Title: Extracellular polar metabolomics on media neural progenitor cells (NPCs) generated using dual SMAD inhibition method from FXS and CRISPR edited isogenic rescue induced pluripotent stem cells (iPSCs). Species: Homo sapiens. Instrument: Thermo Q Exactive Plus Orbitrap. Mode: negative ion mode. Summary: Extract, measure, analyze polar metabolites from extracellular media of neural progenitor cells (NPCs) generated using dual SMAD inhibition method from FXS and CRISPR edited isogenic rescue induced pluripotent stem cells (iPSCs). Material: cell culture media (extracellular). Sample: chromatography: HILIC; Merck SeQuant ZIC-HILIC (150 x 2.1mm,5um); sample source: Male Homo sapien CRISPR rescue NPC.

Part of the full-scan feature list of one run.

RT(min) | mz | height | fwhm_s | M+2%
2.56 | 135.044 | 2.6e6 | 22 | -
2.56 | 154.946 | 1.9e6 | 16 | -
2.58 | 180.033 | 1.2e6 | 16 | -
2.68 | 109.039 | 1.7e6 | 6 | -
2.68 | 131.035 | 7.0e5 | 19 | -
2.73 | 232.924 | 1.1e6 | 37 | -
2.78 | 94.979 | 9.6e6 | 17 | -
2.78 | 194.905 | 8.1e5 | 178 | -
2.80 | 154.946 | 2.1e6 | 14 | -
2.82 | 115.039 | 1.0e6 | 23 | -
2.85 | 89.023 | 1.5e6 | 6 | -
2.90 | 132.056 | 4.1e6 | 20 | -
2.90 | 131.035 | 1.9e6 | 7 | 20
2.90 | 118.040 | 1.7e6 | 20 | -
2.90 | 120.056 | 1.5e6 | 59 | 6
2.90 | 134.035 | 1.4e6 | 59 | -
2.90 | 130.040 | 1.3e6 | 37 | -
2.90 | 133.051 | 1.3e6 | 50 | -
2.90 | 136.050 | 1.1e6 | 20 | -
2.90 | 90.008 | 8.6e5 | 37 | -
2.92 | 116.927 | 9.0e5 | 132 | -
2.94 | 154.946 | 2.0e6 | 14 | -
3.06 | 135.011 | 2.6e6 | 7 | -
3.06 | 89.023 | 1.6e6 | 16 | -
3.06 | 131.035 | 1.4e6 | 6 | -
3.06 | 82.028 | 1.3e6 | 17 | -
3.06 | 125.023 | 8.9e5 | 6 | -
3.14 | 106.040 | 1.5e7 | 27 | -
3.14 | 82.945 | 6.6e6 | 6 | -
3.14 | 83.024 | 4.5e6 | 40 | -
3.14 | 109.039 | 3.4e6 | 36 | -
3.14 | 91.029 | 2.1e6 | 57 | 26
3.14 | 131.035 | 1.5e6 | 4 | -
3.14 | 92.024 | 1.4e6 | 13 | -
3.14 | 150.066 | 9.3e5 | 50 | -
3.16 | 353.049 | 2.8e7 | 15 | 4
3.16 | 84.942 | 6.2e6 | 7 | -
3.18 | 176.020 | 8.0e5 | 13 | -
3.21 | 126.935 | 2.8e7 | 13 | 70
3.21 | 82.945 | 1.1e7 | 6 | -
3.21 | 130.929 | 3.5e6 | 11 | -
3.21 | 89.023 | 1.6e6 | 29 | -
3.21 | 86.939 | 1.3e6 | 11 | -
3.26 | 131.035 | 1.4e6 | 9 | -
3.26 | 125.023 | 8.8e5 | 13 | -
3.33 | 82.945 | 5.2e6 | 7 | -
3.37 | 94.979 | 1.0e7 | 6 | -
3.37 | 154.946 | 1.8e6 | 9 | -
3.37 | 131.035 | 1.3e6 | 9 | -
3.40 | 106.040 | 1.3e7 | 10 | -
3.40 | 136.050 | 8.9e5 | 36 | -
3.45 | 154.946 | 2.2e6 | 7 | -
3.47 | 94.979 | 1.0e7 | 6 | -
3.47 | 131.035 | 8.3e5 | 7 | -
3.54 | 132.056 | 3.1e6 | 10 | -
3.57 | 131.035 | 1.4e6 | 6 | -
3.61 | 94.979 | 1.0e7 | 10 | -
3.66 | 133.991 | 9.4e5 | 14 | -
3.69 | 89.023 | 1.4e6 | 7 | -
3.69 | 131.035 | 8.7e5 | 6 | -
3.71 | 150.055 | 2.0e6 | 16 | -
3.73 | 94.979 | 9.8e6 | 4 | -
3.73 | 168.066 | 8.3e6 | 16 | -
3.76 | 106.040 | 1.2e7 | 23 | -
3.76 | 109.039 | 2.5e6 | 29 | -
3.76 | 131.035 | 1.2e6 | 9 | -
3.92 | 131.035 | 9.6e5 | 6 | -
4.00 | 94.979 | 1.1e7 | 16 | -
4.07 | 132.056 | 3.5e6 | 37 | -
4.07 | 83.024 | 3.4e6 | 17 | -
4.07 | 109.039 | 2.9e6 | 26 | -
4.07 | 91.029 | 1.8e6 | 33 | -
4.07 | 131.035 | 1.6e6 | 6 | -
4.07 | 118.040 | 1.5e6 | 60 | -
4.07 | 133.051 | 1.2e6 | 23 | -
4.07 | 82.028 | 1.1e6 | 19 | -
4.07 | 105.045 | 1.0e6 | 39 | -
4.07 | 136.050 | 9.7e5 | 19 | -
4.07 | 82.040 | 7.9e5 | 20 | -
4.09 | 106.040 | 1.3e7 | 19 | -
4.09 | 108.019 | 6.8e5 | 19 | -
4.14 | 154.946 | 2.4e6 | 43 | -
4.14 | 89.023 | 1.5e6 | 26 | -
4.16 | 125.023 | 8.7e5 | 57 | -
4.19 | 131.035 | 1.2e6 | 6 | -
4.21 | 220.101 | 2.6e6 | 17 | -
4.24 | 87.007 | 3.0e6 | 17 | -
4.26 | 92.974 | 2.4e6 | 14 | 40
4.31 | 110.974 | 3.1e6 | 13 | -
4.38 | 125.023 | 8.7e5 | 22 | -
4.43 | 218.103 | 1.5e7 | 22 | 1
4.45 | 94.979 | 1.2e7 | 6 | -
4.50 | 94.979 | 1.3e7 | 6 | -
4.52 | 131.035 | 1.0e6 | 7 | -
4.57 | 82.953 | 2.6e6 | 13 | -
4.57 | 84.950 | 9.7e5 | 13 | -
4.60 | 131.035 | 9.2e5 | 6 | -
4.72 | 131.034 | 7.2e5 | 7 | -
4.74 | 94.979 | 1.4e7 | 9 | -
4.81 | 338.037 | 2.4e6 | 18 | 6
4.81 | 326.125 | 9.5e5 | 17 | 2
4.83 | 164.071 | 3.2e7 | 14 | -
4.83 | 134.046 | 5.1e6 | 67 | -
4.83 | 147.044 | 1.3e6 | 14 | -
4.86 | 94.979 | 1.4e7 | 9 | -
4.86 | 125.023 | 8.4e5 | 20 | -
4.91 | 132.056 | 3.0e6 | 27 | -
4.91 | 83.024 | 2.7e6 | 16 | -
4.91 | 145.051 | 2.6e6 | 17 | -
4.91 | 109.039 | 2.5e6 | 37 | -
4.91 | 131.035 | 1.7e6 | 10 | -
4.91 | 118.040 | 1.3e6 | 13 | -
4.91 | 122.035 | 9.0e5 | 13 | -
4.91 | 121.040 | 7.5e5 | 112 | -
4.95 | 89.023 | 4.8e6 | 9 | -
4.98 | 172.957 | 6.8e6 | 105 | -
4.98 | 192.087 | 8.4e5 | 44 | -
5.00 | 154.946 | 3.0e6 | 14 | -
5.01 | 292.140 | 9.2e5 | 22 | -
5.07 | 135.030 | 1.8e6 | 16 | -
5.07 | 173.957 | 8.4e5 | 23 | -
5.07 | 80.964 | 7.2e5 | 29 | -
5.07 | 292.892 | 7.1e5 | 17 | -
5.10 | 172.957 | 7.7e6 | 13 | -
5.10 | 154.946 | 3.6e6 | 11 | -
5.10 | 156.962 | 2.0e6 | 13 | -
5.10 | 232.924 | 1.9e6 | 42 | -
5.10 | 95.979 | 1.0e6 | 92 | -
5.12 | 89.023 | 9.9e7 | 7 | 2
5.12 | 131.035 | 1.5e6 | 6 | -
5.12 | 121.051 | 1.3e6 | 23 | -
5.12 | 133.051 | 1.1e6 | 16 | -
5.12 | 125.023 | 1.0e6 | 14 | -
5.14 | 134.046 | 5.5e6 | 37 | -
5.14 | 76.969 | 5.0e6 | 14 | -
5.14 | 130.086 | 3.8e6 | 6 | -
5.14 | 270.976 | 7.2e5 | 11 | -
5.17 | 94.979 | 1.8e7 | 14 | -
5.17 | 187.041 | 2.4e6 | 11 | -
5.17 | 251.071 | 1.4e6 | 13 | -
5.19 | 89.023 | 1.1e8 | 9 | -
5.19 | 91.027 | 9.0e5 | 14 | -
5.22 | 132.056 | 2.3e6 | 7 | -
5.24 | 131.089 | 1.8e6 | 7 | -
5.26 | 146.965 | 7.3e5 | 7 | -
5.26 | 80.964 | 6.8e5 | 10 | -
5.29 | 90.026 | 2.4e6 | 9 | -
5.29 | 313.931 | 7.5e5 | 7 | -
5.31 | 130.086 | 3.6e7 | 16 | -
5.31 | 161.045 | 3.1e6 | 315 | -
5.34 | 411.057 | 1.8e6 | 7 | 10
5.36 | 89.023 | 4.6e7 | 10 | -
5.36 | 95.979 | 8.3e5 | 4 | -
5.38 | 75.007 | 8.5e5 | 17 | -
5.41 | 128.034 | 3.4e6 | 4 | -
5.45 | 94.979 | 2.1e7 | 34 | -
5.45 | 76.969 | 5.5e6 | 14 | -
5.45 | 259.073 | 1.3e6 | 14 | -
5.45 | 125.023 | 1.1e6 | 30 | -
5.45 | 101.023 | 7.5e5 | 37 | -
5.48 | 79.955 | 2.3e6 | 4 | -
5.50 | 122.975 | 2.7e6 | 13 | -
5.50 | 120.055 | 8.8e5 | 7 | -
5.52 | 129.037 | 1.8e6 | 6 | -
5.52 | 237.053 | 1.1e6 | 3 | -
5.53 | 240.098 | 6.9e5 | 14 | -
5.55 | 134.046 | 5.2e6 | 6 | -
5.55 | 132.056 | 2.1e6 | 8 | -
5.55 | 235.076 | 1.7e6 | 3 | -
5.55 | 237.111 | 1.6e6 | 12 | -
5.55 | 236.971 | 1.3e6 | 12 | -
5.55 | 237.129 | 9.6e5 | 4 | -
5.57 | 79.955 | 6.0e6 | 7 | -
5.57 | 236.977 | 1.7e6 | 15 | -
5.59 | 80.964 | 7.9e5 | 8 | -
5.60 | 475.190 | 1.7e8 | 14 | 7
5.62 | 237.091 | 1.1e9 | 17 | 5
5.62 | 238.089 | 5.9e6 | 17 | -
5.62 | 497.172 | 2.3e6 | 30 | -
5.62 | 713.290 | 1.3e6 | 11 | -
5.62 | 951.389 | 6.8e5 | 13 | -
5.64 | 128.034 | 4.2e7 | 17 | -
5.64 | 79.955 | 6.0e6 | 7 | -
5.66 | 235.076 | 2.1e6 | 5 | -
5.66 | 237.052 | 1.0e6 | 7 | -
5.69 | 148.043 | 1.9e6 | 6 | -
5.69 | 75.007 | 8.7e5 | 28 | -
5.71 | 113.023 | 7.3e5 | 33 | -
5.73 | 89.023 | 8.3e6 | 10 | -
5.73 | 95.979 | 1.2e6 | 23 | -
5.74 | 235.076 | 1.4e6 | 3 | -
5.76 | 106.040 | 1.2e7 | 14 | -
5.76 | 109.039 | 2.3e6 | 14 | -
5.76 | 132.055 | 2.1e6 | 6 | -
5.76 | 83.024 | 2.1e6 | 4 | -
5.76 | 91.029 | 1.5e6 | 4 | -
5.76 | 121.051 | 1.0e6 | 13 | -
5.76 | 120.055 | 7.7e5 | 6 | -
5.76 | 82.040 | 7.1e5 | 8 | -
5.76 | 123.055 | 7.1e5 | 30 | -
5.76 | 237.124 | 6.9e5 | 7 | -
5.76 | 548.196 | 6.9e5 | 14 | -
5.78 | 161.045 | 3.2e6 | 18 | -
5.78 | 122.975 | 2.3e6 | 6 | -
5.78 | 80.964 | 7.9e5 | 60 | -
5.80 | 79.955 | 1.6e6 | 6 | -
5.83 | 203.082 | 3.4e6 | 16 | -
5.83 | 132.056 | 2.4e6 | 7 | -
5.83 | 83.024 | 1.9e6 | 8 | -
5.83 | 91.029 | 1.1e6 | 8 | -
5.90 | 131.034 | 1.0e6 | 13 | -
5.90 | 133.051 | 7.1e5 | 4 | -
5.92 | 76.969 | 6.8e6 | 6 | -
5.97 | 76.969 | 6.8e6 | 4 | -
5.97 | 411.057 | 5.7e6 | 15 | 12
5.97 | 172.957 | 4.5e6 | 6 | -
5.97 | 124.990 | 1.0e6 | 13 | -
5.99 | 107.035 | 7.3e6 | 9 | -
5.99 | 145.051 | 3.3e6 | 6 | -
5.99 | 132.056 | 2.9e6 | 30 | -
5.99 | 109.039 | 2.9e6 | 14 | 2
5.99 | 83.024 | 2.6e6 | 13 | -
5.99 | 131.035 | 1.7e6 | 6 | 22
5.99 | 118.040 | 1.5e6 | 23 | -
5.99 | 121.051 | 1.3e6 | 9 | -
5.99 | 134.035 | 1.3e6 | 7 | -
5.99 | 157.051 | 1.3e6 | 9 | -
5.99 | 120.056 | 1.2e6 | 9 | -
5.99 | 92.024 | 1.2e6 | 9 | -
5.99 | 148.051 | 1.2e6 | 9 | -
5.99 | 130.040 | 1.2e6 | 9 | -
5.99 | 82.028 | 1.1e6 | 13 | -
5.99 | 171.067 | 1.1e6 | 23 | -
5.99 | 105.045 | 1.1e6 | 9 | -
5.99 | 136.050 | 1.0e6 | 9 | -
5.99 | 90.008 | 1.0e6 | 9 | -
5.99 | 133.051 | 1.0e6 | 9 | -
5.99 | 159.067 | 1.0e6 | 9 | -
5.99 | 150.066 | 8.0e5 | 9 | -
5.99 | 186.078 | 7.9e5 | 9 | -
5.99 | 175.062 | 7.2e5 | 6 | -
6.02 | 489.034 | 2.3e6 | 17 | -
6.04 | 94.979 | 2.7e7 | 20 | -
6.11 | 154.946 | 4.1e6 | 10 | -
6.14 | 125.023 | 1.1e6 | 6 | -
6.14 | 106.980 | 8.0e5 | 17 | -
6.14 | 133.051 | 7.3e5 | 6 | -
6.16 | 122.975 | 4.6e6 | 81 | 5
6.18 | 134.046 | 5.5e6 | 37 | -
6.18 | 154.946 | 4.7e6 | 4 | -
6.18 | 75.007 | 8.7e5 | 16 | -
6.23 | 76.969 | 7.1e6 | 14 | -
6.23 | 89.023 | 4.7e6 | 6 | -
6.23 | 166.053 | 1.4e6 | 96 | -
6.26 | 91.029 | 9.8e5 | 6 | -
6.28 | 154.946 | 5.1e6 | 6 | -
6.28 | 161.045 | 3.3e6 | 36 | -
6.33 | 129.018 | 1.2e6 | 14 | -
6.35 | 94.979 | 2.6e7 | 13 | -
6.35 | 106.980 | 8.4e5 | 13 | -
6.35 | 191.019 | 8.0e5 | 16 | -
6.35 | 91.029 | 7.7e5 | 6 | -
6.40 | 134.046 | 5.9e6 | 16 | -
6.40 | 125.023 | 1.2e6 | 6 | -
6.45 | 116.070 | 3.2e7 | 14 | -
6.45 | 290.037 | 7.4e5 | 16 | -
6.47 | 89.023 | 4.5e6 | 49 | -
6.47 | 91.029 | 8.0e5 | 6 | -
6.52 | 76.969 | 7.3e6 | 7 | -
6.54 | 96.976 | 1.0e6 | 11 | -
6.57 | 107.035 | 4.5e6 | 23 | -
6.57 | 125.023 | 1.5e6 | 7 | -
6.59 | 134.046 | 6.1e6 | 13 | -
6.59 | 154.946 | 5.7e6 | 16 | -
6.61 | 161.045 | 3.5e6 | 20 | -
6.61 | 152.001 | 7.9e5 | 56 | -
6.61 | 140.985 | 6.9e5 | 71 | -
6.61 | 101.023 | 6.9e5 | 36 | -
6.64 | 94.979 | 2.8e7 | 10 | -
6.64 | 76.969 | 7.3e6 | 9 | -
6.71 | 114.055 | 1.8e7 | 14 | -
6.73 | 80.964 | 7.3e5 | 53 | -
6.73 | 136.051 | 7.1e5 | 6 | -
6.73 | 105.018 | 7.1e5 | 17 | -
6.76 | 192.087 | 2.2e6 | 34 | -
6.76 | 75.007 | 8.3e5 | 16 | -
6.76 | 93.033 | 7.2e5 | 46 | -
6.78 | 180.066 | 3.2e7 | 14 | -
6.78 | 94.979 | 2.8e7 | 10 | -
6.78 | 354.032 | 5.7e6 | 12 | 7
6.78 | 383.123 | 1.8e6 | 12 | 3
6.78 | 237.124 | 9.6e5 | 80 | -
6.83 | 76.969 | 7.7e6 | 4 | -
6.83 | 96.976 | 1.0e6 | 11 | -
6.85 | 170.996 | 7.9e5 | 80 | -
6.87 | 216.099 | 4.5e6 | 17 | -
6.87 | 106.980 | 9.0e5 | 34 | -
6.90 | 131.035 | 1.5e6 | 7 | -
6.95 | 154.946 | 6.3e6 | 13 | -
6.97 | 91.029 | 1.2e6 | 23 | -
6.97 | 131.034 | 1.1e6 | 9 | -
6.97 | 130.040 | 1.0e6 | 44 | -
6.97 | 163.062 | 8.8e5 | 29 | -
6.99 | 94.979 | 2.7e7 | 6 | -
7.02 | 174.954 | 1.1e6 | 70 | -
7.04 | 154.946 | 6.6e6 | 6 | -
7.04 | 292.892 | 1.3e6 | 30 | -
7.04 | 125.023 | 1.3e6 | 6 | -
7.06 | 172.957 | 1.6e7 | 70 | -
7.09 | 134.046 | 6.2e6 | 26 | -
7.09 | 173.957 | 1.7e6 | 71 | -
7.09 | 310.902 | 9.6e5 | 32 | -
7.11 | 94.979 | 2.9e7 | 9 | -
7.11 | 76.969 | 7.9e6 | 11 | -
7.11 | 107.035 | 6.2e6 | 41 | -
7.11 | 91.029 | 1.3e6 | 19 | -
7.11 | 131.035 | 1.2e6 | 7 | -
7.11 | 148.051 | 1.0e6 | 47 | -
7.11 | 75.007 | 9.0e5 | 17 | -
7.11 | 133.051 | 8.7e5 | 6 | -
7.11 | 136.050 | 8.2e5 | 17 | -
7.14 | 135.029 | 8.6e6 | 13 | -
7.14 | 290.088 | 1.7e6 | 10 | -
7.14 | 125.023 | 1.3e6 | 10 | -
7.14 | 96.976 | 1.0e6 | 20 | -
7.14 | 113.023 | 7.6e5 | 67 | -
7.18 | 78.917 | 7.0e5 | 6 | -
7.23 | 94.979 | 2.6e7 | 13 | -
7.28 | 125.023 | 1.0e6 | 7 | -
7.33 | 80.915 | 2.2e6 | 14 | -
7.33 | 78.917 | 1.9e6 | 10 | -
7.35 | 96.968 | 1.0e6 | 7 | -
7.35 | 75.007 | 8.1e5 | 11 | -
7.37 | 135.029 | 9.1e6 | 9 | -
7.37 | 134.046 | 7.0e6 | 20 | -
7.37 | 165.039 | 1.8e6 | 14 | -
7.37 | 132.867 | 7.6e5 | 11 | -
7.40 | 94.979 | 1.7e7 | 6 | -
7.40 | 208.934 | 1.4e7 | 20 | -
7.40 | 210.931 | 6.1e6 | 17 | -
7.40 | 209.934 | 1.5e6 | 19 | 40
7.40 | 122.975 | 1.5e6 | 14 | -
7.42 | 162.841 | 1.1e6 | 17 | -
7.42 | 164.839 | 8.5e5 | 17 | -
7.42 | 134.894 | 7.6e5 | 20 | -
7.45 | 312.908 | 1.1e6 | 12 | 52
7.45 | 363.023 | 6.9e5 | 13 | -
7.45 | 330.919 | 1.1e6 | 11 | 43
7.45 | 258.921 | 1.1e6 | 11 | -
7.47 | 288.909 | 1.7e6 | 14 | -
7.49 | 217.048 | 3.5e7 | 14 | 35
7.49 | 181.071 | 7.2e6 | 16 | 1
7.49 | 130.888 | 5.0e6 | 13 | 41
7.49 | 128.891 | 4.3e6 | 13 | -
7.50 | 285.046 | 4.9e6 | 11 | 3
7.50 | 406.902 | 1.5e6 | 11 | 12
7.50 | 284.049 | 1.1e6 | 11 | -
7.52 | 286.912 | 3.9e6 | 13 | -
7.52 | 96.968 | 3.0e6 | 13 | -
7.52 | 92.927 | 2.2e6 | 16 | -
7.52 | 94.924 | 1.5e6 | 16 | -
7.52 | 233.924 | 7.5e5 | 13 | -
7.52 | 232.924 | 4.7e6 | 13 | -
7.54 | 98.966 | 1.3e6 | 16 | -
7.54 | 220.048 | 8.9e5 | 13 | -
7.57 | 125.023 | 1.1e6 | 14 | -
7.57 | 75.007 | 8.9e5 | 13 | -
7.57 | 302.066 | 8.5e5 | 16 | -
7.57 | 280.104 | 3.1e6 | 9 | -
7.59 | 128.034 | 3.6e6 | 19 | -
7.59 | 133.013 | 2.1e6 | 20 | -
7.59 | 129.018 | 1.2e6 | 11 | -
7.59 | 160.061 | 1.2e6 | 11 | -
7.61 | 117.018 | 3.1e6 | 16 | -
7.61 | 162.838 | 1.0e6 | 27 | -
7.61 | 160.841 | 9.4e5 | 27 | -
7.62 | 369.121 | 8.1e5 | 8 | 3
7.64 | 76.969 | 6.4e6 | 27 | -
7.64 | 197.807 | 1.4e6 | 10 | -
7.64 | 195.810 | 1.2e6 | 11 | -
7.64 | 96.976 | 8.1e5 | 26 | -
7.68 | 125.023 | 1.8e6 | 10 | -
7.71 | 85.028 | 1.9e6 | 7 | -
7.71 | 87.007 | 1.2e6 | 11 | -
7.73 | 215.032 | 7.5e7 | 20 | 34
7.73 | 293.010 | 2.9e6 | 10 | 34
7.73 | 75.007 | 1.1e6 | 10 | -
7.78 | 119.053 | 1.0e6 | 6 | -
7.78 | 91.029 | 8.6e5 | 7 | -
7.78 | 83.012 | 7.6e5 | 10 | -
7.80 | 89.023 | 8.3e6 | 14 | -
7.80 | 106.040 | 7.0e6 | 11 | -
7.80 | 107.035 | 4.5e6 | 10 | -
7.80 | 85.028 | 2.6e6 | 6 | -
7.80 | 143.034 | 2.3e6 | 11 | -
7.80 | 119.034 | 1.4e6 | 17 | 6
7.80 | 193.065 | 1.2e6 | 11 | -
7.80 | 130.086 | 1.1e6 | 60 | -
7.80 | 96.976 | 1.1e6 | 7 | -
7.80 | 148.051 | 9.4e5 | 11 | -
